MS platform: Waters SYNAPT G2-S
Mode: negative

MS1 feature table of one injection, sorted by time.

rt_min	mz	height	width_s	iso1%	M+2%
2.53	372.985	1.3e3	5	-	-
2.53	661.109	1.3e3	5	-	-
2.53	535.112	1.2e3	5	-	-
2.53	149.024	1.1e3	4	-	-
2.53	144.045	1.0e3	7	-	-
2.53	453.081	9.3e2	4	-	-
2.53	268.064	8.6e2	7	-	-
2.53	443.193	6.7e2	26	-	-
2.53	475.091	4.1e2	6	-	-
2.53	328.086	3.3e2	6	-	-
2.55	201.113	5.1e3	5	8	-
2.55	371.135	2.9e3	5	-	-
2.55	312.016	2.4e3	4	-	-
2.55	318.102	2.1e3	6	-	-
2.55	351.069	1.3e3	4	-	-
2.55	367.050	6.2e2	9	-	-
2.55	331.103	5.1e2	10	-	-
2.55	391.156	5.0e2	7	-	-
2.55	459.187	3.3e2	10	-	-
2.55	437.153	3.3e2	6	-	-
2.57	334.133	2.0e3	5	-	-
2.57	208.061	1.8e3	5	-	-
2.57	301.039	1.3e3	6	-	-
2.57	595.134	1.2e3	7	-	-
2.57	669.207	1.2e3	5	48	-
2.57	377.198	1.2e3	7	-	-
2.57	377.182	1.1e3	11	-	-
2.57	289.165	8.8e2	12	-	-
2.57	433.208	7.9e2	11	-	-
2.57	288.091	7.1e2	8	-	-
2.57	501.168	6.7e2	6	-	-
2.57	355.142	5.9e2	7	-	-
2.57	447.025	5.4e2	25	-	-
2.57	513.129	3.7e2	16	-	-
2.60	292.123	3.6e3	5	-	-
2.60	332.118	3.3e3	6	13	-
2.60	294.099	2.7e3	4	-	-
2.60	347.135	2.7e3	6	-	-
2.60	203.082	2.0e3	5	-	-
2.60	399.131	1.9e3	4	-	-
2.60	681.135	9.3e2	4	-	-
2.60	637.108	8.4e2	5	-	-
2.60	521.134	7.1e2	8	-	-
2.60	407.193	6.3e2	16	-	-
2.60	418.183	5.7e2	9	-	-
2.60	122.037	5.3e2	8	-	-
2.60	217.017	3.0e2	9	-	-
2.60	689.256	2.9e2	15	-	-
2.61	285.171	1.9e3	5	-	-
2.61	317.124	1.9e3	18	-	-
2.61	419.194	1.9e3	6	-	-
2.61	282.990	1.5e3	5	-	-
2.61	343.140	1.3e3	6	-	-
2.61	387.129	1.1e3	7	-	-
2.61	243.034	8.0e2	9	-	-
2.61	230.140	4.7e2	9	-	-
2.61	187.098	4.1e2	9	-	-
2.61	539.146	3.1e2	6	-	-
2.63	335.126	4.0e3	4	-	-
2.63	337.150	2.4e3	4	-	-
2.63	590.285	1.5e3	18	34	-
2.63	263.114	1.3e3	4	-	-
2.63	369.120	1.3e3	4	-	-
2.63	243.124	1.1e3	7	-	-
2.63	253.108	8.0e2	3	-	-
2.63	373.114	6.7e2	10	-	-
2.63	355.069	5.1e2	5	-	-
2.63	287.152	4.7e2	9	-	-
2.63	445.172	4.3e2	8	-	-
2.65	253.052	4.4e3	3	-	-
2.65	461.110	4.2e3	7	-	-
2.65	275.104	3.9e3	3	-	-
2.65	498.202	3.3e3	4	-	-
2.65	201.113	3.0e3	4	-	-
2.65	107.050	3.0e3	3	-	-
2.65	264.091	2.6e3	8	-	-
2.65	217.108	2.3e3	7	-	-
2.65	549.034	2.1e3	4	-	-
2.65	151.040	1.7e3	5	-	-
2.65	390.135	1.2e3	4	-	-
2.65	527.051	1.0e3	13	-	-
2.65	116.050	9.3e2	5	-	-
2.65	688.258	5.6e2	7	-	-
2.65	225.076	5.6e2	5	-	-
2.65	463.122	3.7e2	9	-	-
2.67	378.160	3.1e3	5	-	-
2.67	309.101	1.9e3	6	-	-
2.67	431.193	1.5e3	5	22	-
2.67	497.135	1.3e3	9	-	-
2.67	199.098	1.3e3	7	-	-
2.67	565.122	9.1e2	4	-	-
2.67	477.106	8.7e2	5	-	-
2.67	383.137	5.6e2	8	-	-
2.67	479.157	5.2e2	6	-	-
2.67	445.078	4.6e2	11	-	-
2.67	285.010	4.6e2	4	-	-
2.67	515.150	4.5e2	6	-	-
2.67	483.083	4.2e2	13	-	-
2.67	375.128	4.1e2	9	-	-
2.67	299.151	3.5e2	5	-	-
2.67	422.148	2.9e2	5	-	-
2.67	439.074	2.9e2	5	-	-
2.68	228.124	2.4e3	5	9	-
2.68	419.135	2.0e3	6	-	-
2.68	763.141	1.8e3	5	-	-
2.68	525.164	1.7e3	5	-	-
2.68	290.108	1.5e3	6	-	-
2.68	355.105	1.5e3	3	-	-
2.68	309.146	1.2e3	5	-	-
2.68	688.251	8.3e2	19	-	-
2.68	141.056	7.0e2	3	-	-
2.68	489.141	6.7e2	5	-	-
2.68	230.014	6.5e2	5	-	-
2.68	352.144	5.9e2	7	-	-
2.68	350.128	5.5e2	5	-	-
2.68	197.082	5.2e2	12	-	-
2.70	416.194	5.5e3	7	23	-
2.70	215.092	4.4e3	5	8	-
2.70	333.156	2.4e3	5	-	-
2.70	319.140	2.1e3	7	-	-
2.70	325.093	2.1e3	5	-	-
2.70	171.103	2.0e3	5	-	-
2.70	277.119	1.1e3	7	-	-
2.70	181.086	1.1e3	5	-	-
2.70	245.140	1.0e3	6	-	-
2.70	187.097	1.0e3	9	-	-
2.70	695.179	1.0e3	21	-	-
2.70	514.162	9.0e2	5	-	-
2.70	467.086	8.2e2	12	-	-
2.70	275.114	6.9e2	4	-	-
2.70	304.122	5.7e2	17	-	-
2.70	465.140	3.8e2	8	-	-
2.72	129.055	3.1e3	4	-	-
2.72	379.198	2.2e3	4	-	-
2.72	365.086	2.0e3	4	-	-
2.72	609.184	1.8e3	4	-	-
2.72	127.076	1.2e3	4	-	-
2.72	315.072	8.2e2	3	-	-
2.72	331.177	4.1e2	18	-	-
2.72	257.050	3.3e2	9	-	-
2.74	477.177	1.9e3	5	-	-
2.74	164.072	1.2e3	6	-	-
2.74	231.124	1.1e3	6	-	-
2.74	305.122	8.5e2	10	-	-
2.74	469.105	8.4e2	3	-	-
2.74	358.098	8.3e2	5	-	-
2.74	357.119	7.5e2	6	-	-
2.74	474.110	3.8e2	5	-	-
2.75	320.117	3.0e3	5	-	-
2.75	418.208	2.6e3	5	-	-
2.75	385.114	1.5e3	5	-	-
2.75	215.129	6.3e2	7	-	-
2.75	268.067	4.5e2	9	-	-
2.75	389.147	3.8e2	7	-	-
2.78	341.124	2.4e3	5	-	-
2.78	266.104	1.9e3	6	-	-
2.78	256.119	1.9e3	5	-	-
2.78	427.198	1.5e3	6	-	-
2.78	429.216	1.1e3	6	-	-
2.78	308.994	7.9e2	10	-	-
2.78	388.159	7.7e2	6	-	-
2.78	447.226	7.7e2	10	-	-
2.78	263.096	7.6e2	4	-	-
2.78	247.839	5.8e2	18	-	-
2.78	336.859	4.5e2	14	-	-
2.78	219.069	4.4e2	6	-	-
2.80	378.160	5.2e3	5	-	-
2.80	307.140	4.4e3	5	-	-
2.80	313.996	4.4e3	3	-	-
2.80	332.118	3.7e3	9	17	-
2.80	193.051	2.5e3	16	-	-
2.80	201.114	1.7e3	7	-	-
2.80	441.177	1.4e3	6	-	-
2.80	345.119	1.4e3	7	-	-
2.80	194.927	1.2e3	44	-	-
2.80	192.067	9.4e2	6	-	-
2.80	137.024	8.8e2	7	-	-
2.80	514.075	7.2e2	51	-	-
2.80	569.037	6.4e2	6	-	-
2.80	362.164	5.3e2	11	-	-
2.80	411.134	4.4e2	8	-	-
2.80	413.183	3.9e2	9	-	-
2.80	374.129	3.4e2	10	-	-
2.80	315.182	3.2e2	7	-	-
2.82	156.045	5.3e3	3	-	-
2.82	553.065	3.2e3	3	-	-
2.82	359.136	3.1e3	8	-	-
2.82	429.177	1.9e3	6	-	-
2.82	599.076	1.6e3	6	-	-
2.82	439.162	4.8e2	16	-	-
2.82	461.074	4.6e2	5	-	-
2.83	392.139	2.5e3	6	-	-
2.83	405.178	1.3e3	4	-	-
2.83	261.135	1.2e3	9	-	-
2.83	136.040	1.1e3	4	-	-
2.83	374.164	7.8e2	5	-	-
2.83	353.128	4.3e2	9	-	-
2.85	255.066	4.9e3	4	-	-
2.85	170.082	3.9e3	4	-	-
2.85	369.098	3.2e3	4	-	-
